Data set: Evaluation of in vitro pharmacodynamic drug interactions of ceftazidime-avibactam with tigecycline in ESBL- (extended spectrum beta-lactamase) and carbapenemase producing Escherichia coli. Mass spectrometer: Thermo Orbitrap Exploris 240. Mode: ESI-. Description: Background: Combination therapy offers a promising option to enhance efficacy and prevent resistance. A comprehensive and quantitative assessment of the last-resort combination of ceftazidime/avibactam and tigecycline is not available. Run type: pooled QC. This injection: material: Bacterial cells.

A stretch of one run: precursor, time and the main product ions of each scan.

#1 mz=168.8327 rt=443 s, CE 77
strong (>30%): 168.8365
weak (<5%): 126.9037

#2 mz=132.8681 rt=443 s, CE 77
strong (>30%): 132.8681
weak (<5%): 132.8428 132.8472 132.9010

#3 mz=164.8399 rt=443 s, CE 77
strong (>30%): 164.8383
weak (<5%): 60.7629 68.1208 91.0399 139.7290

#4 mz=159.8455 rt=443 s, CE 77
strong (>30%): 159.8454
medium (5-30%): 42.8425 50.7930 55.1444 57.5446 61.9885 95.0728

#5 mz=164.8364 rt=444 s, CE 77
strong (>30%): 164.8384

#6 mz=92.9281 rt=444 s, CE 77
strong (>30%): 92.9282
medium (5-30%): 43.8826 51.0455 73.4589
weak (<5%): 40.0526

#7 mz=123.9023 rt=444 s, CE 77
strong (>30%): 123.9024
weak (<5%): 94.0298 94.5832

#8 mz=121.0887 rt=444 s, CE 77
strong (>30%): 121.0887
weak (<5%): 40.3347

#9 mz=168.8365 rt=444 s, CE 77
strong (>30%): 168.8365
weak (<5%): 102.1052

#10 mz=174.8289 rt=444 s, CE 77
strong (>30%): 174.8287
weak (<5%): 81.0165

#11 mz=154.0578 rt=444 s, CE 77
strong (>30%): 47.9995
medium (5-30%): 57.8488 81.6346 92.6304
weak (<5%): 52.4151 57.8374 58.8183 59.1186 66.7289 81.9649 89.3742 100.5566

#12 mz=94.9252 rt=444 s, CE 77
strong (>30%): 94.9252
medium (5-30%): 53.6040 76.9702

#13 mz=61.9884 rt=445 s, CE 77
strong (>30%): 61.9885
medium (5-30%): 45.9935

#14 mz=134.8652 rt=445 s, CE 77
strong (>30%): 134.8657
weak (<5%): 99.9260

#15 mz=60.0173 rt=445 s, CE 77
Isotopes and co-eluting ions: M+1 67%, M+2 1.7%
strong (>30%): 60.0173

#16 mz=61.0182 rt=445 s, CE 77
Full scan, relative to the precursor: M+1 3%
strong (>30%): 61.0182

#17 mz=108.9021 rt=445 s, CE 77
strong (>30%): 108.9024
medium (5-30%): 65.0374 85.9517

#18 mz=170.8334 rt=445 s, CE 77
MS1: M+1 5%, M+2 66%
strong (>30%): 170.8335
weak (<5%): 102.9945 135.9446

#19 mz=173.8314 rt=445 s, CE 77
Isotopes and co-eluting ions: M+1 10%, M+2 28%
strong (>30%): 173.8316
medium (5-30%): 70.0310 136.8637 155.9478

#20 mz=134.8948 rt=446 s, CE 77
strong (>30%): 134.8946
medium (5-30%): 99.9259

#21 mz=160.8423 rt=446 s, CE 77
strong (>30%): 160.8424
weak (<5%): 43.9354

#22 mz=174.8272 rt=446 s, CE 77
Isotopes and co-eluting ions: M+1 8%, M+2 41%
strong (>30%): 174.8286
weak (<5%): 78.9594

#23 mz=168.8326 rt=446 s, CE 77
strong (>30%): 168.8365
weak (<5%): 148.8391

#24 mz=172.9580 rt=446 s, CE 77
strong (>30%): 154.9478

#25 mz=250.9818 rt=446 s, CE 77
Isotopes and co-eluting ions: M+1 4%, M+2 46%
strong (>30%): 52.8172 67.3389 124.2306

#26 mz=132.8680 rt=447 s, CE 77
strong (>30%): 132.8681
weak (<5%): 132.8412 132.8885 132.9011 133.0518

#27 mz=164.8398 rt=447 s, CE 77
strong (>30%): 164.8383
weak (<5%): 57.9966 86.8933 107.8646

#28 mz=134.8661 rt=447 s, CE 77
strong (>30%): 134.8656
weak (<5%): 99.9260

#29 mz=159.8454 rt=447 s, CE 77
strong (>30%): 159.8453
medium (5-30%): 41.5927

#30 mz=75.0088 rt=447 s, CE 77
strong (>30%): 75.0089
weak (<5%): 48.9247
